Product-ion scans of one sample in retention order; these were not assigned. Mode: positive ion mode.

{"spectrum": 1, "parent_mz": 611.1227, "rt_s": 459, "ms2": [[147.044, 999], [148.046, 109], [163.040, 176], [165.057, 36], [291.085, 105], [303.050, 182], [309.097, 87], [451.103, 291], [452.099, 54], [452.167, 35]]}

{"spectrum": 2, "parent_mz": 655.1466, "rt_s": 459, "ms2": [[177.055, 279], [177.101, 68], [269.148, 52], [317.063, 999], [318.070, 193], [325.118, 48], [339.096, 50], [493.174, 77]]}

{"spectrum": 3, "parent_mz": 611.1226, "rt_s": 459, "ms2": [[147.044, 999], [148.050, 91], [163.036, 77], [165.055, 55], [291.087, 74], [303.049, 136], [304.055, 37], [309.096, 82], [451.108, 140], [452.096, 28]]}

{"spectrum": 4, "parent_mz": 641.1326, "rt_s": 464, "ms2": [[145.033, 65], [177.056, 999], [178.059, 143], [303.048, 157], [304.053, 66], [321.098, 70], [321.190, 46], [322.115, 51], [339.107, 103], [340.108, 69]]}

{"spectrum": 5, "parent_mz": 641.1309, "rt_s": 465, "ms2": [[123.085, 19], [145.028, 55], [177.055, 999], [178.060, 130], [195.069, 20], [303.054, 125], [304.046, 50], [321.095, 58], [322.097, 24], [339.111, 144]]}

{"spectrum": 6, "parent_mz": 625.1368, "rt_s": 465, "ms2": [[147.041, 199], [165.066, 39], [213.197, 39], [249.074, 54], [317.064, 999], [318.071, 160], [318.130, 39]]}

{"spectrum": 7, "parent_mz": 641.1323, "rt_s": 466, "ms2": [[127.044, 28], [145.024, 40], [177.054, 999], [177.156, 15], [178.058, 94], [303.048, 133], [321.101, 65], [322.090, 17], [339.106, 128], [395.845, 15]]}

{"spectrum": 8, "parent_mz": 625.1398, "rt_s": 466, "ms2": [[133.095, 30], [147.045, 221], [148.044, 58], [249.079, 33], [317.067, 999], [318.069, 223], [318.131, 74], [319.074, 53]]}

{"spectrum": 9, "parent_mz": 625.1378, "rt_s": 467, "ms2": [[147.044, 200], [309.111, 44], [317.067, 999], [318.069, 202], [319.064, 25]]}

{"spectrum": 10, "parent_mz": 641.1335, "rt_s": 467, "ms2": [[145.028, 50], [177.054, 999], [178.058, 99], [195.061, 16], [303.049, 154], [304.055, 37], [321.094, 82], [322.100, 15], [339.107, 106], [340.108, 24]]}

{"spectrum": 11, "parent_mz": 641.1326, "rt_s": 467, "ms2": [[145.029, 28], [147.040, 23], [177.054, 999], [178.059, 126], [303.048, 116], [304.063, 34], [321.100, 43], [322.097, 16], [339.106, 111], [340.107, 29]]}

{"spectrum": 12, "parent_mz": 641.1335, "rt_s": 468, "ms2": [[145.028, 43], [149.060, 20], [177.054, 999], [178.058, 139], [195.062, 24], [303.048, 109], [303.131, 23], [321.102, 52], [339.117, 87], [340.115, 27]]}

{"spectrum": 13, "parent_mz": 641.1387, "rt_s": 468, "ms2": [[145.027, 35], [147.045, 17], [177.054, 999], [178.057, 95], [179.057, 21], [195.067, 18], [303.050, 165], [321.097, 68], [339.106, 102], [340.113, 18]]}

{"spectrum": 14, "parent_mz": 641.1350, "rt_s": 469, "ms2": [[145.026, 49], [177.054, 999], [178.057, 137], [195.067, 17], [196.071, 18], [303.054, 128], [304.058, 35], [321.098, 67], [339.112, 82], [340.102, 30]]}

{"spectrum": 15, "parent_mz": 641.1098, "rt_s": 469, "ms2": [[145.029, 40], [177.055, 999], [178.057, 113], [195.072, 33], [303.051, 146], [304.054, 31], [321.096, 66], [322.107, 32], [339.112, 96], [340.119, 27]]}

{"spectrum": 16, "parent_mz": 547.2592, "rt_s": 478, "ms2": [[127.038, 214], [153.127, 365], [171.139, 210], [179.071, 999], [197.080, 256], [279.159, 243], [297.172, 145], [493.235, 234], [511.259, 439], [512.259, 163]]}

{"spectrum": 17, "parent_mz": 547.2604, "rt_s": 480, "ms2": [[127.038, 189], [153.126, 428], [161.061, 228], [171.140, 377], [179.071, 999], [180.071, 258], [197.084, 357], [279.155, 221], [297.166, 270], [511.255, 382]]}

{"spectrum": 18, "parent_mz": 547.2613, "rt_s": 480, "ms2": [[153.127, 374], [161.059, 142], [171.136, 423], [179.071, 999], [197.084, 263], [297.170, 170], [315.174, 160], [333.188, 137], [493.243, 148], [511.259, 231]]}

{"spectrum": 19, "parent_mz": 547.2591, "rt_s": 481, "ms2": [[127.041, 156], [153.126, 410], [171.137, 344], [179.070, 999], [197.081, 278], [279.156, 179], [297.174, 244], [333.190, 157], [493.242, 257], [511.247, 340]]}

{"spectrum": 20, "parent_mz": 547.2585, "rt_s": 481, "ms2": [[127.041, 174], [153.127, 392], [171.136, 444], [179.070, 999], [197.081, 444], [279.158, 220], [297.172, 245], [315.180, 236], [333.191, 194], [511.256, 317]]}

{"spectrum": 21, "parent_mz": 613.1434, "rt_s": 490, "ms2": [[85.027, 55], [123.115, 41], [147.042, 103], [291.265, 47], [315.052, 200], [449.093, 51], [451.102, 999], [451.275, 73], [452.114, 236], [453.122, 73]]}

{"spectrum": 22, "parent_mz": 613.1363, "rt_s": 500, "ms2": [[95.080, 90], [99.051, 73], [145.051, 56], [312.228, 59], [315.037, 120], [451.105, 999], [451.776, 62], [452.108, 218], [452.178, 72], [453.100, 102]]}

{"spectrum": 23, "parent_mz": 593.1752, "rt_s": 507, "ms2": [[73.030, 44], [163.038, 264], [163.088, 40], [164.048, 40], [179.081, 59], [181.052, 43], [253.141, 43], [299.090, 999], [300.092, 240], [325.081, 59]]}

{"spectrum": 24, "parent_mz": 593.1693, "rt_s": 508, "ms2": [[73.043, 43], [147.049, 43], [163.039, 234], [253.148, 48], [299.094, 999], [300.092, 230], [325.086, 51]]}

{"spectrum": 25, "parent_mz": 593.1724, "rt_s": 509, "ms2": [[73.028, 59], [133.050, 37], [147.042, 52], [163.040, 145], [175.077, 35], [299.094, 999], [300.098, 246], [325.106, 33], [514.269, 39]]}

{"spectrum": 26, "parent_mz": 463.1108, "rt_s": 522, "ms2": [[269.191, 59], [301.070, 999], [302.071, 156], [463.117, 184]]}

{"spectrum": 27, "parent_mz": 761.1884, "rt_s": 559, "ms2": [[179.050, 40], [315.051, 109], [451.115, 43], [463.114, 43], [465.056, 55], [599.152, 999], [599.374, 56], [600.156, 416], [600.298, 52], [601.168, 75]]}

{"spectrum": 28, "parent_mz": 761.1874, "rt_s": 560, "ms2": [[85.027, 35], [110.031, 34], [149.032, 35], [315.049, 143], [464.118, 31], [599.153, 999], [600.153, 465], [601.145, 74]]}

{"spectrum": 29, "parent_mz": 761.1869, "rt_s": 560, "ms2": [[315.050, 149], [463.105, 45], [599.152, 999], [600.164, 336], [601.163, 65]]}

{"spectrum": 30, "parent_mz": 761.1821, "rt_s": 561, "ms2": [[315.051, 158], [316.053, 55], [599.152, 999], [600.161, 333], [600.292, 52]]}

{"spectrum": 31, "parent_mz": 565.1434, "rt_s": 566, "ms2": [[85.027, 214], [87.008, 63], [99.041, 53], [127.038, 326], [145.050, 92], [159.027, 73], [167.032, 165], [317.104, 999], [317.211, 57], [318.105, 91]]}

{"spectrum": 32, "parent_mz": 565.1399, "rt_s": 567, "ms2": [[85.026, 86], [97.027, 81], [105.016, 47], [127.040, 321], [145.054, 51], [159.030, 72], [167.031, 227], [290.910, 59], [317.103, 999], [318.102, 233]]}

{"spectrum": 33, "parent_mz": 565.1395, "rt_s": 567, "ms2": [[85.029, 141], [127.040, 132], [145.048, 138], [159.022, 72], [167.032, 202], [177.064, 51], [231.049, 94], [317.104, 999], [318.117, 305], [547.775, 60]]}

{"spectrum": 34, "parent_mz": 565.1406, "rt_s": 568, "ms2": [[85.026, 103], [105.016, 116], [127.037, 169], [129.020, 72], [145.051, 121], [159.031, 73], [167.032, 348], [231.052, 79], [317.103, 999], [318.111, 236]]}

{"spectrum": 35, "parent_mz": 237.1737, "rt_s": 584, "ms2": [[81.069, 687], [93.070, 543], [95.049, 554], [95.086, 999], [107.086, 925], [109.101, 734], [119.085, 484], [121.101, 519], [135.117, 469], [137.095, 798]]}

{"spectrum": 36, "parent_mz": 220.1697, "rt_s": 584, "ms2": [[79.055, 614], [93.069, 593], [95.085, 695], [105.069, 618], [107.086, 613], [109.064, 711], [119.085, 601], [121.102, 471], [122.072, 621], [137.095, 999]]}

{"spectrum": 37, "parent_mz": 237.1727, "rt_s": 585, "ms2": [[81.070, 606], [93.071, 596], [95.086, 999], [105.069, 519], [107.085, 982], [109.100, 700], [119.085, 513], [121.102, 625], [122.073, 516], [137.096, 842]]}

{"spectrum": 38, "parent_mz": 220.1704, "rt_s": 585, "ms2": [[79.055, 615], [93.070, 614], [95.085, 975], [105.071, 853], [107.086, 686], [109.064, 999], [119.086, 859], [121.102, 566], [122.073, 599], [137.097, 946]]}

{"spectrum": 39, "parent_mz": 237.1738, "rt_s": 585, "ms2": [[81.070, 599], [93.070, 583], [95.086, 877], [105.070, 478], [107.085, 999], [109.101, 665], [119.086, 502], [121.102, 531], [122.074, 498], [137.096, 772]]}

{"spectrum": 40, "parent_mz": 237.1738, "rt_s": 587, "ms2": [[93.069, 623], [95.049, 435], [95.086, 801], [107.086, 999], [109.102, 660], [119.085, 460], [121.102, 555], [123.081, 499], [137.096, 748], [161.132, 442]]}

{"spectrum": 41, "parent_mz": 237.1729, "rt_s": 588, "ms2": [[81.069, 542], [93.069, 680], [95.048, 498], [95.085, 999], [107.087, 879], [109.101, 622], [119.087, 458], [121.101, 625], [122.073, 482], [137.097, 773]]}

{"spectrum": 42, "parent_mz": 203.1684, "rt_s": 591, "ms2": [[91.054, 326], [93.070, 229], [95.086, 389], [105.070, 999], [107.086, 197], [109.100, 237], [119.086, 898], [133.103, 236], [147.118, 310], [161.133, 298]]}

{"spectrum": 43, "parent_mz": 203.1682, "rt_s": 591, "ms2": [[67.053, 175], [81.069, 269], [91.054, 290], [95.085, 279], [105.070, 852], [107.087, 174], [119.085, 999], [133.101, 419], [147.117, 297], [161.132, 190]]}

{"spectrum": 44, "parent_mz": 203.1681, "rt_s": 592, "ms2": [[67.053, 235], [91.055, 258], [95.086, 353], [105.070, 999], [107.085, 256], [109.101, 325], [119.085, 753], [133.101, 436], [147.117, 242], [161.133, 251]]}

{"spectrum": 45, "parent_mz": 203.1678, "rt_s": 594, "ms2": [[67.053, 208], [91.053, 300], [93.070, 218], [95.086, 351], [105.070, 621], [109.103, 219], [119.086, 999], [133.101, 489], [145.101, 269], [147.120, 323]]}

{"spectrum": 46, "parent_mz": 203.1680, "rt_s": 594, "ms2": [[81.068, 283], [91.053, 295], [95.087, 264], [105.069, 975], [107.086, 214], [109.103, 300], [119.085, 999], [121.101, 280], [133.101, 492], [147.116, 369]]}

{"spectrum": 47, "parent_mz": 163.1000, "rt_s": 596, "ms2": [[77.039, 118], [79.055, 100], [91.051, 85], [105.070, 52], [107.049, 999], [108.051, 119]]}

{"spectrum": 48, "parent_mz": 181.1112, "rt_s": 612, "ms2": [[79.055, 330], [81.071, 211], [91.055, 464], [93.070, 719], [95.085, 419], [107.087, 999], [119.084, 197], [121.100, 406], [135.117, 527], [163.115, 244]]}

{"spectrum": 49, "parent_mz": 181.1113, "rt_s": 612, "ms2": [[79.054, 278], [91.054, 354], [93.071, 697], [95.084, 361], [105.071, 260], [107.086, 999], [121.101, 416], [135.116, 572], [145.097, 200], [163.114, 186]]}

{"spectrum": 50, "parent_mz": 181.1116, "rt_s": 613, "ms2": [[79.054, 417], [91.056, 437], [93.071, 834], [95.083, 303], [105.068, 518], [107.086, 999], [121.065, 344], [121.101, 493], [135.117, 803], [145.101, 279]]}

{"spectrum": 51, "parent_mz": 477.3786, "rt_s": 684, "ms2": [[95.085, 165], [105.067, 144], [109.100, 141], [147.117, 116], [161.131, 196], [203.181, 999], [203.234, 81], [204.185, 180], [221.192, 480], [222.189, 109]]}

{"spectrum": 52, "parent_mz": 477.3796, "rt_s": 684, "ms2": [[95.087, 77], [107.082, 69], [109.103, 90], [133.102, 107], [147.115, 84], [161.132, 85], [163.142, 63], [203.179, 999], [204.184, 177], [221.193, 239]]}

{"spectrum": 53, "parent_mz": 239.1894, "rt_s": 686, "ms2": [[81.073, 130], [93.069, 143], [95.085, 339], [107.085, 288], [109.101, 999], [111.081, 131], [121.102, 108], [123.117, 279], [147.117, 130], [149.129, 137]]}

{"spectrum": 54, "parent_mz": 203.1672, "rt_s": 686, "ms2": [[91.053, 320], [93.070, 236], [95.084, 497], [105.070, 950], [107.086, 308], [109.100, 350], [119.084, 999], [133.101, 433], [145.100, 194], [147.115, 483]]}

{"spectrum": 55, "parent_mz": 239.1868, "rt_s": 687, "ms2": [[67.054, 216], [81.071, 239], [95.086, 250], [105.069, 95], [107.084, 412], [109.102, 999], [110.108, 105], [119.085, 187], [123.116, 132], [149.134, 204]]}

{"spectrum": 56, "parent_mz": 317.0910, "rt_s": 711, "ms2": [[123.036, 46], [137.059, 57], [145.028, 348], [167.034, 999], [168.035, 100], [177.053, 739], [178.060, 84], [193.048, 97], [194.046, 52], [280.252, 55]]}

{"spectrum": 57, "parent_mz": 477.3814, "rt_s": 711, "ms2": [[107.084, 60], [109.102, 63], [123.118, 60], [147.117, 62], [161.133, 181], [163.155, 71], [203.179, 999], [204.182, 167], [221.189, 507], [222.184, 102]]}

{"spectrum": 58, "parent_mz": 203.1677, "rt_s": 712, "ms2": [[67.055, 252], [91.054, 348], [93.071, 230], [95.086, 483], [105.071, 919], [107.086, 325], [109.101, 399], [119.086, 999], [133.102, 403], [147.116, 644]]}

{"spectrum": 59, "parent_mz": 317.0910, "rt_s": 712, "ms2": [[117.035, 39], [145.026, 344], [146.034, 28], [149.061, 47], [153.066, 32], [167.033, 999], [168.036, 55], [177.056, 548], [178.064, 68], [193.049, 38]]}

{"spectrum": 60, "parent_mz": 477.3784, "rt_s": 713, "ms2": [[109.100, 68], [119.083, 67], [147.118, 148], [149.134, 85], [161.131, 106], [163.145, 73], [203.179, 999], [204.185, 143], [221.192, 331], [222.198, 61]]}

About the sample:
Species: Eremophila clavata
Instrument: micrOTOF-Q II
Preparation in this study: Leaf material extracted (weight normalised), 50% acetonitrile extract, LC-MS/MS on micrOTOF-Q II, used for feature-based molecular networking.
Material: leaf extract
Phylogenetic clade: h3
Setting: eremean
Study: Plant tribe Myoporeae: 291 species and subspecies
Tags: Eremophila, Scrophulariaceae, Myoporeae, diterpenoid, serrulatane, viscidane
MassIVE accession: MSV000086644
